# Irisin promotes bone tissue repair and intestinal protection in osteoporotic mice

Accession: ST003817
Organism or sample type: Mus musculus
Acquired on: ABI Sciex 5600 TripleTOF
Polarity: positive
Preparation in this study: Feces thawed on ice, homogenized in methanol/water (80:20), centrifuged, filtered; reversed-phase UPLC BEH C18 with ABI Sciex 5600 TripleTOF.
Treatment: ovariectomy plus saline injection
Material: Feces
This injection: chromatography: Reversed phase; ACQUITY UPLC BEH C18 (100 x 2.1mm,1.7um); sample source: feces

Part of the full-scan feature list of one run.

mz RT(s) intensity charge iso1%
102.5359 42 1.9e6 - -
82.5434 42 1.8e6 - -
168.0770 42 1.7e6 - -
129.1386 42 1.2e6 - -
133.0973 42 1.2e6 - -
123.5673 42 1.1e6 - -
238.1190 42 9.3e5 - -
216.1235 42 8.8e5 - -
354.9482 42 7.7e5 - -
166.0714 42 7.4e5 - -
353.1924 42 6.1e5 - -
317.0207 43 4.7e6 1 32
339.1669 43 3.8e6 - -
156.0769 43 3.4e6 - -
229.9383 43 2.9e6 - -
316.1871 43 2.5e6 - -
235.1655 43 2.4e6 - -
295.1501 43 1.6e6 - -
231.9354 43 1.6e6 - -
299.9461 43 1.5e6 - -
180.0868 43 1.4e6 - -
247.9486 43 1.3e6 - -
255.9447 43 1.2e6 - -
279.1456 43 1.1e6 - -
413.9262 43 8.4e5 - -
332.9984 43 8.0e5 - -
231.9713 43 6.4e6 1 19
143.0038 43 3.8e6 - -
335.0314 43 3.4e6 - -
358.0474 43 3.2e6 1 36
117.9907 43 2.2e6 - -
140.0819 43 2.1e6 - -
350.2289 43 1.9e6 - -
250.9502 43 1.7e6 - -
346.1976 43 1.7e6 - -
115.5261 43 1.5e6 - -
270.9646 43 1.5e6 - -
99.9804 43 1.4e6 - -
291.9768 43 1.4e6 - -
213.9605 43 1.4e6 - -
268.9608 43 1.2e6 - -
317.1155 43 1.2e6 - -
119.9879 43 1.2e6 - -
94.0496 43 1.1e6 - -
174.0250 43 1.1e6 - -
165.5299 43 1.1e6 - -
182.0333 43 1.0e6 - -
256.1658 43 9.4e5 - -
156.5245 43 9.1e5 - -
330.2027 43 9.0e5 - -
318.2028 43 8.6e5 - -
266.1602 43 6.9e5 - -
156.1497 44 2.9e6 - -
177.0380 44 1.6e6 - -
159.0172 44 1.5e6 - -
189.0182 44 1.1e6 - -
318.9378 44 9.5e5 - -
152.9474 44 8.4e5 - -
144.0144 44 8.1e5 - -
184.1084 44 7.1e5 - -
204.9574 45 2.4e6 - -
288.9187 45 2.0e6 - -
236.9053 45 1.9e6 - -
304.8924 45 1.4e6 - -
272.9448 45 1.3e6 - -
239.0174 45 9.9e5 - -
220.9310 45 9.1e5 - -
90.9772 45 4.1e6 - -
96.9223 45 3.7e6 - -
114.8933 45 3.2e6 - -
218.0430 45 2.9e6 - -
242.9259 45 2.1e6 - -
189.1601 45 1.9e6 - -
84.9118 45 1.7e6 - -
258.8999 45 1.6e6 - -
106.9508 45 1.4e6 - -
98.9192 45 1.3e6 - -
80.9485 45 1.3e6 - -
124.5313 45 1.2e6 - -
124.9228 45 1.2e6 - -
86.9092 45 6.9e5 - -
483.0766 45 6.9e5 - -
319.1505 46 6.7e6 1 14
202.0689 46 3.5e6 - -
134.0190 46 2.9e6 - -
149.9929 46 2.5e6 - -
158.0300 46 2.4e6 - -
185.9602 46 2.0e6 - -
185.1151 46 1.9e6 - -
202.0480 46 1.7e6 - -
165.9670 46 1.6e6 - -
232.0587 46 1.5e6 - -
201.9341 46 1.2e6 - -
180.0120 46 1.1e6 - -
348.0128 46 1.0e6 - -
271.0280 46 8.6e5 - -
216.0357 46 6.2e5 - -
148.0042 47 3.4e6 - -
380.0956 47 2.4e6 - -
241.0089 47 1.9e6 - -
225.0349 47 1.9e6 - -
207.9985 47 1.9e6 - -
139.5311 47 1.8e6 - -
216.0861 47 1.7e6 - -
296.0659 47 1.7e6 - -
364.1009 47 1.6e6 - -
130.5259 47 1.6e6 - -
163.9780 47 1.5e6 - -
132.5411 47 1.4e6 - -
364.1215 47 1.4e6 - -
334.0903 47 1.4e6 - -
310.0446 47 1.2e6 - -
318.1166 47 1.2e6 - -
192.0245 47 1.1e6 - -
123.5359 47 1.1e6 - -
370.0511 47 9.2e5 - -
214.0591 47 6.5e6 - -
134.0326 47 6.2e6 - -
351.0693 47 5.5e6 - -
143.0503 47 4.9e6 - -
274.0901 47 4.7e6 - -
198.0850 47 4.6e6 - -
150.0065 47 4.3e6 - -
290.0642 47 4.1e6 - -
321.0586 47 3.8e6 - -
183.0502 47 3.8e6 - -
287.2446 47 3.6e6 - -
105.1045 47 3.4e6 - -
122.0715 47 3.4e6 - -
249.0375 47 3.1e6 - -
194.1025 47 3.0e6 - -
310.0568 47 2.7e6 - -
133.5613 47 2.7e6 - -
144.6179 47 2.5e6 - -
203.5637 47 2.0e6 - -
302.2442 47 1.8e6 - -
320.0745 47 1.4e6 - -
137.6100 47 1.4e6 - -
113.5320 47 1.4e6 - -
348.1269 47 1.3e6 - -
304.0799 47 1.2e6 - -
276.0483 47 1.2e6 - -
279.0480 47 9.7e5 - -
280.0923 47 9.4e5 - -
76.0764 47 8.4e5 - -
277.0898 48 6.5e6 - -
335.0952 48 6.4e6 - -
147.0766 48 6.3e6 - -
206.1025 48 6.2e6 - -
303.1553 48 5.7e6 - -
293.0637 48 5.4e6 - -
127.0503 48 4.5e6 - -
332.0955 48 4.0e6 - -
348.0696 48 3.9e6 - -
233.0635 48 3.8e6 - -
235.2018 48 3.6e6 - -
342.1400 48 3.5e6 - -
326.1448 48 3.3e6 - -
282.0876 48 3.0e6 - -
189.0872 48 2.9e6 - -
422.1061 48 2.9e6 - -
272.1718 48 2.9e6 - -
199.1078 48 2.8e6 - -
287.2099 48 2.8e6 - -
138.0526 48 2.8e6 - -
238.1289 48 2.8e6 - -
263.1243 48 2.5e6 - -
104.1022 48 2.5e6 - -
273.0821 48 2.3e6 - -
289.1510 48 2.3e6 - -
333.1659 48 2.2e6 - -
326.0309 48 2.1e6 - -
143.0190 48 2.0e6 - -
543.1325 48 2.0e6 - -
164.0918 48 2.0e6 - -
304.1006 48 1.7e6 - -
406.1321 48 1.6e6 - -
293.1348 48 1.6e6 - -
386.1661 48 1.6e6 - -
115.0634 48 1.6e6 - -
157.0609 48 1.5e6 - -
115.0868 48 1.4e6 - -
263.0534 48 1.4e6 - -
177.0872 48 1.4e6 - -
527.1586 48 1.3e6 - -
337.1720 48 1.3e6 - -
414.1610 48 1.1e6 - -
200.0443 48 1.0e6 - -
288.1061 48 1.0e6 - -
263.0616 48 9.7e5 - -
171.0765 49 6.4e6 - -
338.1560 49 5.9e6 - -
276.1194 49 5.3e6 - -
166.0534 49 4.9e6 - -
229.1186 49 4.7e6 - -
133.0740 49 4.4e6 - -
243.1343 49 4.3e6 - -
405.1868 49 4.2e6 - -
175.0715 49 3.7e6 - -
99.0426 49 3.6e6 - -
